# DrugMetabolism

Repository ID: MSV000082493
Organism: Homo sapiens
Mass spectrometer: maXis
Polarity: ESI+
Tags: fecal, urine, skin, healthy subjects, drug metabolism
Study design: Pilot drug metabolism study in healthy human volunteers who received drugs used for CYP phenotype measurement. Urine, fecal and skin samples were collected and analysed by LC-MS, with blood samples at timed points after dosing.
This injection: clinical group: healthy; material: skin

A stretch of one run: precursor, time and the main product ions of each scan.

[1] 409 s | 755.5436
247.829  544; 267.178  501; 409.268  632; 438.287  684; 467.308  680; 467.809  445; 496.330  1000; 525.355  486; 737.503  474; 753.613  467

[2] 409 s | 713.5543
115.071  85; 117.084  90; 173.149  104; 283.260  115; 710.471  72; 710.597  131; 711.396  70; 711.471  96; 711.573  275; 713.557  1000

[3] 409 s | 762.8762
99.077  421; 108.082  335; 115.069  331; 117.088  908; 157.118  313; 166.127  549; 175.131  1000; 233.176  625; 438.791  341; 762.873  767

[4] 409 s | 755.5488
175.132  677; 244.167  733; 325.217  715; 380.246  799; 409.267  713; 438.291  982; 438.789  713; 467.306  808; 496.333  1000; 753.623  923

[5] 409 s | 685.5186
108.084  413; 115.074  322; 115.108  1000; 117.087  998; 173.154  893; 175.128  394; 185.132  515; 214.155  603; 233.173  555; 243.175  378

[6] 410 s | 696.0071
117.089  794; 157.123  627; 215.143  725; 243.169  579; 244.162  912; 409.259  539; 447.293  657; 466.305  598; 467.312  814; 696.005  1000

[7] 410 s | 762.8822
101.092  248; 117.087  921; 137.104  252; 157.122  276; 166.124  521; 175.132  735; 233.175  500; 291.211  369; 363.916  260; 762.874  1000

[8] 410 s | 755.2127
186.124  646; 409.267  805; 438.295  780; 467.310  1000; 467.812  549; 496.333  855; 554.374  734; 751.605  605; 752.611  607; 753.621  709

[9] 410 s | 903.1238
115.074  120; 235.167  115; 243.073  98; 291.224  115; 898.744  104; 899.621  134; 900.151  194; 900.641  352; 901.615  877; 903.121  1000

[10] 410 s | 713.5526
115.071  158; 117.088  88; 175.125  146; 215.152  84; 710.130  148; 710.601  128; 710.799  78; 711.582  547; 711.813  74; 713.559  1000

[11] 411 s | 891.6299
117.086  679; 175.130  417; 244.164  447; 272.181  314; 355.074  746; 360.252  339; 371.103  568; 887.598  463; 888.098  1000; 888.608  417

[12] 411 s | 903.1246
283.255  59; 737.505  95; 796.561  62; 899.036  65; 899.612  68; 900.138  124; 900.294  58; 900.649  170; 901.613  807; 903.123  1000

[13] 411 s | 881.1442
101.092  322; 117.087  1000; 137.105  330; 157.122  260; 166.123  210; 175.132  779; 217.104  320; 233.174  434; 291.218  249; 349.258  223

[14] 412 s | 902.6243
157.122  47; 186.124  66; 273.187  38; 892.138  40; 899.135  51; 899.641  55; 899.677  57; 900.152  55; 900.649  142; 902.622  1000

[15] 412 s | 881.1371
87.039  210; 115.070  347; 117.086  595; 137.106  294; 159.134  171; 175.131  899; 233.175  1000; 291.218  438; 320.238  429; 350.254  154

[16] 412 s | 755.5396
117.086  595; 186.122  827; 409.266  921; 438.287  901; 447.296  611; 467.310  901; 496.329  723; 525.349  712; 583.394  604; 753.620  1000

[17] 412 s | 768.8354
108.081  110; 117.087  117; 175.135  72; 764.529  146; 764.859  1000; 765.194  749; 765.528  343; 765.624  84; 765.863  145; 766.624  84

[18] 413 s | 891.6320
117.087  473; 157.119  338; 175.132  569; 186.122  304; 244.165  571; 302.206  414; 621.414  337; 887.597  619; 888.092  1000; 888.603  417

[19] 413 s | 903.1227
186.123  50; 505.333  35; 563.376  33; 795.553  33; 853.581  34; 900.142  94; 900.645  96; 901.125  52; 901.617  234; 903.125  1000

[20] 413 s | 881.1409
99.077  385; 101.093  269; 108.081  290; 115.071  238; 117.088  646; 175.131  1000; 204.152  403; 233.175  748; 262.197  562; 291.216  385

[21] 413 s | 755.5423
117.088  667; 186.122  722; 380.247  671; 409.268  651; 438.289  674; 467.307  1000; 496.330  714; 525.351  697; 737.505  521; 753.619  778

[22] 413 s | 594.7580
99.076  759; 117.086  563; 166.130  747; 175.133  1000; 176.798  598; 215.152  770; 257.156  552; 309.283  920; 447.291  885; 591.494  793

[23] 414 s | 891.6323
99.076  452; 117.086  663; 175.132  535; 186.122  798; 233.177  446; 273.186  574; 302.709  424; 887.597  642; 888.097  1000; 888.603  690

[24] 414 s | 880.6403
99.075  253; 101.091  328; 108.083  338; 115.071  217; 117.088  1000; 137.104  222; 175.131  515; 204.155  212; 233.174  755; 291.215  267

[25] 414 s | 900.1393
115.073  381; 117.087  367; 186.121  554; 273.185  381; 331.221  503; 389.245  425; 621.421  604; 737.493  453; 795.542  1000; 900.149  957

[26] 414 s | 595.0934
108.081  328; 117.088  246; 137.103  158; 175.129  168; 195.799  86; 309.282  149; 313.200  110; 342.179  104; 505.334  102; 593.509  1000

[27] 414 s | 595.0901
108.082  370; 117.087  340; 137.104  356; 166.125  252; 175.130  243; 233.175  330; 273.180  296; 309.272  194; 327.327  196; 593.508  1000

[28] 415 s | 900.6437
186.122  522; 244.164  335; 447.288  412; 448.290  306; 505.350  302; 621.428  306; 679.467  408; 795.547  486; 899.132  445; 900.648  1000

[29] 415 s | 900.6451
99.075  190; 175.131  194; 244.166  164; 389.254  144; 447.291  212; 621.420  175; 679.467  192; 737.498  199; 898.683  190; 900.646  1000

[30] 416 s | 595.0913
108.082  377; 115.072  211; 117.087  463; 137.103  428; 186.120  209; 195.146  203; 309.279  583; 310.303  197; 447.294  197; 593.514  1000
